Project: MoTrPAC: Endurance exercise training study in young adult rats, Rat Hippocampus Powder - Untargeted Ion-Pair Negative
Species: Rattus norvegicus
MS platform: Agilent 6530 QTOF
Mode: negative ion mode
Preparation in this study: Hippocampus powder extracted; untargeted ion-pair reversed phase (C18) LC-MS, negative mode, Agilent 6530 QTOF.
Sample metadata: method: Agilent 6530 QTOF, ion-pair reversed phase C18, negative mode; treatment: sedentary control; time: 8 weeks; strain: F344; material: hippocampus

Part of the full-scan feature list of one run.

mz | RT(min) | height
474.968 | 1.94 | 1.2e3
567.002 | 1.96 | 1.4e3
220.009 | 1.98 | 2.2e3
720.974 | 1.98 | 9.4e2
590.951 | 1.99 | 1.0e3
636.995 | 1.99 | 9.9e2
293.052 | 2.01 | 4.2e3
397.006 | 2.01 | 3.6e3
234.957 | 2.01 | 3.6e3
609.061 | 2.01 | 1.9e3
533.043 | 2.01 | 1.9e3
315.001 | 2.01 | 1.2e3
492.959 | 2.01 | 1.2e3
375.020 | 2.01 | 1.1e3
217.034 | 2.01 | 1.0e3
408.960 | 2.01 | 1.0e3
250.970 | 2.01 | 9.9e2
332.976 | 2.01 | 9.6e2
451.043 | 2.03 | 3.1e3
473.023 | 2.03 | 1.5e3
479.005 | 2.03 | 1.5e3
408.992 | 2.03 | 1.4e3
414.978 | 2.03 | 1.2e3
643.003 | 2.03 | 1.2e3
533.069 | 2.03 | 1.1e3
391.025 | 2.03 | 1.0e3
397.032 | 2.04 | 1.8e3
490.990 | 2.04 | 1.6e3
321.020 | 2.04 | 1.5e3
554.991 | 2.04 | 1.3e3
545.016 | 2.04 | 1.2e3
574.977 | 2.04 | 1.1e3
430.972 | 2.04 | 1.1e3
490.963 | 2.06 | 1.7e3
561.011 | 2.06 | 1.6e3
496.977 | 2.06 | 1.4e3
638.978 | 2.08 | 1.4e3
59.014 | 2.11 | 1.1e3
309.046 | 2.14 | 1.3e3
180.067 | 2.16 | 3.1e3
409.130 | 2.16 | 1.9e3
250.951 | 2.16 | 1.6e3
580.163 | 2.16 | 1.5e3
333.143 | 2.18 | 1.8e3
415.147 | 2.18 | 1.2e3
458.101 | 2.18 | 1.1e3
787.136 | 2.18 | 9.9e2
486.220 | 2.19 | 1.9e3
236.004 | 2.19 | 1.8e3
530.187 | 2.21 | 1.5e3
304.104 | 2.21 | 1.4e3
644.209 | 2.21 | 1.1e3
325.041 | 2.23 | 2.6e3
452.083 | 2.24 | 2.5e3
491.130 | 2.24 | 1.5e3
215.065 | 2.26 | 9.6e2
446.067 | 2.28 | 1.7e3
417.074 | 2.31 | 1.4e3
682.254 | 2.31 | 1.3e3
634.063 | 2.31 | 1.3e3
376.097 | 2.31 | 9.4e2
424.137 | 2.33 | 2.8e3
212.091 | 2.33 | 2.0e3
623.133 | 2.33 | 1.9e3
470.056 | 2.33 | 1.5e3
529.177 | 2.33 | 1.4e3
395.095 | 2.33 | 1.4e3
600.250 | 2.34 | 2.1e3
612.202 | 2.34 | 1.9e3
541.128 | 2.34 | 1.8e3
117.929 | 2.34 | 1.8e3
701.095 | 2.34 | 1.6e3
605.157 | 2.34 | 1.5e3
665.161 | 2.34 | 1.4e3
543.125 | 2.34 | 1.3e3
617.114 | 2.34 | 1.2e3
517.138 | 2.34 | 1.1e3
479.150 | 2.34 | 1.1e3
759.254 | 2.34 | 1.0e3
588.110 | 2.34 | 9.7e2
402.159 | 2.36 | 3.3e3
594.229 | 2.36 | 2.9e3
555.236 | 2.36 | 2.8e3
359.150 | 2.36 | 2.7e3
583.300 | 2.36 | 2.6e3
530.199 | 2.36 | 2.4e3
447.173 | 2.36 | 2.4e3
110.025 | 2.36 | 2.3e3
442.263 | 2.36 | 2.2e3
671.322 | 2.36 | 2.0e3
595.339 | 2.36 | 1.8e3
412.112 | 2.36 | 1.6e3
536.219 | 2.36 | 1.5e3
676.235 | 2.36 | 1.4e3
781.108 | 2.36 | 1.3e3
570.139 | 2.36 | 1.3e3
618.219 | 2.36 | 1.2e3
535.109 | 2.36 | 1.2e3
473.131 | 2.36 | 1.0e3
611.177 | 2.36 | 9.7e2
